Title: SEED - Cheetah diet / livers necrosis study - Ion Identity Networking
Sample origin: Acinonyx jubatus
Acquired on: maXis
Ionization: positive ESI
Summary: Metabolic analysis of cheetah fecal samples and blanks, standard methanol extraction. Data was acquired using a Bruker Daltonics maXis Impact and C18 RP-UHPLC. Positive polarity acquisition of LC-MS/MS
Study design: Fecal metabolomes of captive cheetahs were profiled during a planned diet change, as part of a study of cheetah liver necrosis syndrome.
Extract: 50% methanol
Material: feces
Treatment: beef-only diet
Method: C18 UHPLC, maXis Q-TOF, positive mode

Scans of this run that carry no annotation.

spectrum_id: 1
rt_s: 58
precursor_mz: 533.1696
mass_to_charge: [87.026, 122.060, 128.053, 130.050, 133.033, 146.065, 147.068, 150.055, 163.088, 174.059, 175.063, 177.067, 189.068, 199.075, 200.079, 201.070, 217.066, 226.088, 229.065, 231.061, 246.087, 254.080, 267.115, 295.111, 299.102, 323.108, 472.154, 473.159]
rel: [84, 243, 372, 73, 59, 107, 70, 61, 64, 999, 106, 233, 143, 747, 162, 219, 70, 138, 294, 61, 80, 140, 63, 172, 71, 131, 212, 73]

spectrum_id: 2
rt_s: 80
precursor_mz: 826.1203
mass_to_charge: [188.072, 189.075, 205.097, 622.030, 623.033]
rel: [375, 51, 123, 999, 175]

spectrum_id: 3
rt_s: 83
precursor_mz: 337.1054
mass_to_charge: [107.050, 114.038, 115.021, 122.061, 126.038, 128.053, 133.029, 136.077, 143.065, 160.043, 163.087, 174.058, 189.070, 190.070, 191.083, 277.103, 305.096, 323.107]
rel: [338, 86, 38, 58, 70, 56, 39, 67, 58, 310, 92, 54, 999, 41, 47, 43, 90, 117]

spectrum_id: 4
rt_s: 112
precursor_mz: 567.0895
mass_to_charge: [122.027, 132.012, 160.007, 160.043, 161.046, 162.051, 177.033, 190.051, 217.027, 255.049, 265.062, 275.063, 283.074, 293.059, 294.044, 311.070, 312.071, 321.057, 332.063, 338.081, 349.084, 350.092, 351.091, 390.114, 424.110, 453.085, 470.107, 471.103]
rel: [87, 43, 78, 999, 126, 124, 41, 55, 62, 57, 48, 39, 109, 274, 194, 201, 49, 69, 74, 53, 324, 56, 50, 40, 38, 53, 65, 47]

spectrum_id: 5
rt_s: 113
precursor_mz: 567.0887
mass_to_charge: [114.039, 122.029, 160.014, 160.043, 161.046, 162.057, 171.022, 177.033, 189.070, 190.051, 217.062, 254.051, 265.064, 283.077, 293.060, 294.045, 303.079, 311.071, 312.072, 321.055, 332.060, 338.084, 349.085, 350.091, 376.063, 470.105, 487.131]
rel: [69, 61, 62, 999, 69, 125, 45, 68, 36, 61, 60, 40, 58, 126, 181, 150, 36, 274, 46, 72, 77, 38, 391, 69, 43, 78, 35]

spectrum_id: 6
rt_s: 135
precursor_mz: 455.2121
mass_to_charge: [70.067, 120.083, 143.083, 152.036, 158.097, 160.042, 166.049, 169.059, 171.076, 186.086, 189.089, 195.076, 196.079, 211.106, 223.072, 224.080, 268.128, 286.138, 323.118, 381.176, 438.201]
rel: [85, 63, 77, 139, 49, 61, 72, 53, 134, 97, 129, 538, 95, 55, 999, 68, 119, 140, 51, 52, 175]

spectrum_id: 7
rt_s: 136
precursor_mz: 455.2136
mass_to_charge: [70.066, 116.072, 120.081, 129.067, 155.084, 166.084, 169.062, 171.076, 186.088, 189.088, 195.077, 196.082, 223.072, 224.075, 235.105, 286.139, 294.143, 322.139, 358.196]
rel: [49, 143, 77, 36, 39, 62, 42, 33, 30, 86, 759, 96, 999, 119, 54, 33, 99, 94, 35]

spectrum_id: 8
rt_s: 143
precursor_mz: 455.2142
mass_to_charge: [70.065, 116.071, 195.077, 196.081, 213.089, 223.072, 224.074, 232.146, 294.142, 322.141]
rel: [44, 161, 890, 105, 50, 999, 174, 32, 90, 49]

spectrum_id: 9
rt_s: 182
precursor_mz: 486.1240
mass_to_charge: [107.050, 114.038, 122.060, 134.062, 160.043, 161.047, 162.054, 187.054, 189.069, 217.061, 243.044, 255.045, 303.081, 309.054, 331.074, 332.059, 349.085, 350.089, 351.085]
rel: [66, 321, 32, 43, 999, 95, 95, 42, 46, 149, 87, 164, 48, 77, 80, 75, 494, 96, 48]

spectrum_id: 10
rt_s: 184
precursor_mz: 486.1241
mass_to_charge: [107.049, 114.038, 122.061, 134.061, 160.043, 161.045, 162.054, 187.055, 189.067, 217.062, 243.044, 255.045, 309.055, 331.077, 332.059, 349.086, 350.090, 351.085]
rel: [56, 284, 38, 47, 999, 70, 78, 51, 58, 127, 79, 89, 49, 56, 54, 472, 53, 50]

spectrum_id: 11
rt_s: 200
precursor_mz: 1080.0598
mass_to_charge: [70.065, 86.096, 130.064, 159.091, 187.108, 188.113, 197.128, 204.088, 274.091, 286.180, 1017.696, 1080.059]
rel: [31, 35, 58, 47, 999, 111, 33, 45, 68, 43, 41, 102]

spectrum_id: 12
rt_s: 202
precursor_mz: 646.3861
mass_to_charge: [86.098, 187.072, 187.145, 197.129, 199.181, 200.185, 203.103, 205.083, 213.087, 215.140, 227.176, 228.179, 231.098, 288.123, 306.130, 310.213, 326.173, 328.224, 340.259, 344.181, 401.203, 419.215, 423.299, 439.251, 441.309, 552.339, 570.350, 627.376]
rel: [364, 386, 110, 148, 979, 122, 200, 199, 52, 270, 999, 131, 339, 63, 348, 59, 144, 66, 189, 67, 147, 183, 77, 50, 104, 60, 52, 51]

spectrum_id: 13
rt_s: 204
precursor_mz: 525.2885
mass_to_charge: [70.064, 86.099, 110.071, 120.081, 129.102, 150.080, 156.078, 160.043, 161.043, 183.141, 187.105, 189.083, 203.118, 207.115, 215.138, 217.073, 217.131, 223.051, 241.171, 272.135, 525.290]
rel: [46, 65, 58, 62, 73, 46, 67, 127, 47, 44, 45, 52, 127, 113, 60, 39, 47, 41, 41, 39, 999]

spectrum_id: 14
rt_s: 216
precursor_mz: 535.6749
mass_to_charge: [107.049, 114.038, 122.061, 160.043, 161.047, 162.044, 174.060, 177.055, 179.082, 189.069, 190.074, 191.085, 217.061, 218.065, 229.064, 255.045, 275.067, 277.102, 285.075, 305.096, 311.105, 312.110, 323.107, 324.112, 349.086, 350.090, 351.089, 366.110]
rel: [35, 220, 204, 999, 104, 50, 112, 77, 50, 200, 40, 37, 189, 45, 62, 88, 90, 40, 56, 36, 193, 35, 255, 42, 418, 78, 36, 36]

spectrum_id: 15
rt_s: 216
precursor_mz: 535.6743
mass_to_charge: [107.049, 110.073, 114.037, 116.071, 122.061, 145.029, 151.040, 159.091, 160.044, 161.046, 162.041, 174.058, 177.055, 179.081, 189.070, 191.083, 217.063, 255.041, 271.107, 275.068, 277.097, 285.077, 286.079, 311.101, 323.106, 324.110, 349.086, 350.087]
rel: [37, 52, 205, 45, 243, 131, 52, 35, 999, 83, 54, 121, 281, 42, 317, 43, 174, 41, 43, 86, 42, 777, 145, 111, 244, 46, 411, 88]

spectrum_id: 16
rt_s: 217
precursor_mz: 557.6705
mass_to_charge: [86.095, 114.038, 122.061, 136.075, 145.027, 160.043, 161.047, 173.022, 174.059, 177.058, 189.070, 191.082, 199.039, 217.063, 227.179, 229.064, 255.046, 255.069, 275.068, 307.058, 311.102, 312.109, 321.093, 323.106, 324.111, 349.085, 350.090, 383.058]
rel: [60, 178, 299, 61, 68, 999, 78, 118, 91, 204, 219, 59, 58, 213, 69, 64, 79, 93, 142, 88, 140, 54, 55, 202, 64, 502, 87, 203]

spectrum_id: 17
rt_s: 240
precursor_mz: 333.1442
mass_to_charge: [126.022, 133.104, 136.075, 149.060, 151.147, 162.081, 163.086, 164.093, 169.075, 185.108, 187.084, 191.088, 198.080, 205.097, 209.134, 213.103, 214.106, 226.076, 227.081, 227.122, 229.099, 240.092, 241.099, 242.098, 255.113, 256.114, 283.109, 284.111]
rel: [137, 52, 42, 49, 58, 54, 64, 44, 42, 50, 85, 56, 44, 96, 62, 219, 42, 323, 57, 74, 145, 292, 999, 62, 217, 53, 269, 80]

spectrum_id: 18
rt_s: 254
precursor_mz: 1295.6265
mass_to_charge: [85.030, 115.039, 127.040, 141.020, 145.050, 147.066, 163.058, 169.051, 187.062, 205.072, 206.074, 223.062, 241.069, 247.081, 279.112, 283.085, 301.092, 319.101, 337.113, 381.317, 421.344, 422.349, 439.359, 440.361, 457.368, 458.365, 615.396, 633.405]
rel: [76, 72, 249, 65, 82, 114, 81, 161, 341, 999, 170, 67, 118, 86, 75, 72, 72, 113, 150, 79, 341, 119, 663, 199, 402, 108, 100, 63]

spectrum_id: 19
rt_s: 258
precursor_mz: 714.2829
mass_to_charge: [126.053, 129.104, 204.088, 411.252, 502.265, 520.276, 534.227, 536.237, 537.256, 552.225, 553.236, 554.244, 555.253, 571.249, 596.242, 696.254, 698.321, 714.284]
rel: [34, 42, 122, 35, 38, 38, 52, 184, 36, 226, 55, 113, 66, 36, 35, 47, 65, 999]

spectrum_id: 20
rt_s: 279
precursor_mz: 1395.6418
mass_to_charge: [109.030, 127.040, 141.018, 163.061, 169.050, 187.061, 211.059, 229.071, 230.074, 289.092, 290.091, 321.080, 421.347, 439.361, 440.362, 457.368, 458.376, 462.268, 463.274, 498.286, 615.383, 682.322, 683.334, 698.285, 699.295, 704.303, 705.311]
rel: [42, 165, 46, 49, 300, 131, 93, 387, 64, 999, 101, 36, 111, 148, 83, 109, 49, 84, 34, 46, 38, 94, 65, 81, 96, 194, 96]

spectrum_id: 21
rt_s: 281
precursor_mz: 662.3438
mass_to_charge: [126.022, 208.064, 241.196, 319.242, 337.254, 338.256, 355.265, 462.267, 463.270, 464.269, 480.278, 481.280]
rel: [94, 52, 38, 49, 173, 51, 41, 999, 280, 82, 209, 53]

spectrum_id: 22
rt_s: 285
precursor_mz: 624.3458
mass_to_charge: [393.279, 429.301, 477.991, 540.007, 558.017, 622.029]
rel: [33, 31, 50, 123, 43, 999]

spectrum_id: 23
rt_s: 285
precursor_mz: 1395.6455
mass_to_charge: [97.029, 109.029, 127.039, 141.017, 145.050, 163.061, 169.050, 170.055, 177.040, 203.183, 215.181, 229.071, 230.072, 241.072, 263.202, 289.092, 290.091, 409.347, 421.134, 421.347, 422.355, 439.357, 440.365, 457.368, 458.372, 459.377, 597.374, 615.388]
rel: [49, 381, 84, 75, 65, 142, 999, 137, 65, 39, 53, 365, 39, 58, 40, 575, 63, 39, 104, 214, 85, 413, 166, 314, 74, 63, 65, 90]

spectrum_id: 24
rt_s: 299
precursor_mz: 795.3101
mass_to_charge: [169.047, 233.095, 273.127, 283.108, 285.123, 299.140, 300.144, 301.123, 301.151, 313.157, 317.108, 317.151, 335.135, 339.131, 340.129, 427.148, 428.149, 429.168, 461.197, 476.173, 477.176, 483.173, 484.177, 633.259, 634.261, 635.256, 745.283, 795.309]
rel: [51, 61, 52, 59, 51, 999, 262, 82, 54, 186, 59, 99, 54, 119, 64, 146, 62, 306, 82, 68, 65, 138, 68, 777, 311, 93, 57, 599]

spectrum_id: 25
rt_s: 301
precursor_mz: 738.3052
mass_to_charge: [109.028, 127.038, 148.003, 169.050, 269.062, 381.070, 423.079, 441.094, 479.234, 479.734, 488.235, 488.737, 497.082, 498.096, 523.123, 542.289, 543.298, 557.100, 558.262, 559.262, 560.255, 560.302, 561.303, 576.264, 577.280, 578.275, 618.282, 722.348]
rel: [164, 151, 84, 217, 84, 76, 273, 157, 107, 170, 236, 71, 353, 85, 191, 125, 85, 133, 161, 83, 73, 359, 98, 999, 261, 153, 87, 86]

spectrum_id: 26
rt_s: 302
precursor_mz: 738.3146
mass_to_charge: [109.029, 169.049, 423.080, 479.228, 538.253, 539.253, 560.304, 576.263, 577.271, 578.266, 738.321]
rel: [55, 93, 69, 92, 138, 78, 58, 142, 72, 81, 999]

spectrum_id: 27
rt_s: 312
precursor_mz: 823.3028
mass_to_charge: [205.097, 241.137, 255.113, 283.111, 299.140, 300.145, 301.122, 301.154, 303.131, 315.137, 327.127, 329.149, 331.132, 347.160, 383.156, 441.170, 442.170, 443.181, 444.181, 475.170, 476.175, 477.176, 515.229, 617.195, 647.273, 648.277, 649.283, 823.304]
rel: [57, 42, 44, 44, 714, 115, 136, 38, 34, 35, 36, 77, 45, 44, 44, 136, 42, 247, 59, 402, 109, 35, 54, 64, 703, 251, 49, 999]

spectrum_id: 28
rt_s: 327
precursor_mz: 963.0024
mass_to_charge: [500.243, 507.133, 508.139]
rel: [313, 999, 339]

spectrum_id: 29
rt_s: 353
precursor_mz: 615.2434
mass_to_charge: [95.083, 121.103, 159.030, 207.173, 239.091, 241.100, 241.130, 253.097, 255.113, 256.112, 271.106, 285.121, 286.129, 297.122, 299.100, 299.140, 300.099, 300.142, 301.124, 311.105, 317.116, 325.116, 327.134, 453.165, 532.235, 568.258, 615.248]
rel: [62, 40, 41, 46, 73, 69, 46, 57, 43, 65, 125, 116, 75, 66, 246, 999, 58, 188, 134, 56, 53, 58, 100, 56, 41, 111, 408]

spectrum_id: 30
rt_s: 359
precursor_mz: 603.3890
mass_to_charge: [151.077, 162.053, 163.076, 165.092, 166.095, 177.091, 191.109, 193.117, 205.126, 217.084, 293.099, 371.296, 426.337, 427.362, 428.359, 601.376]
rel: [131, 56, 53, 999, 119, 48, 75, 49, 61, 58, 56, 105, 57, 311, 97, 179]
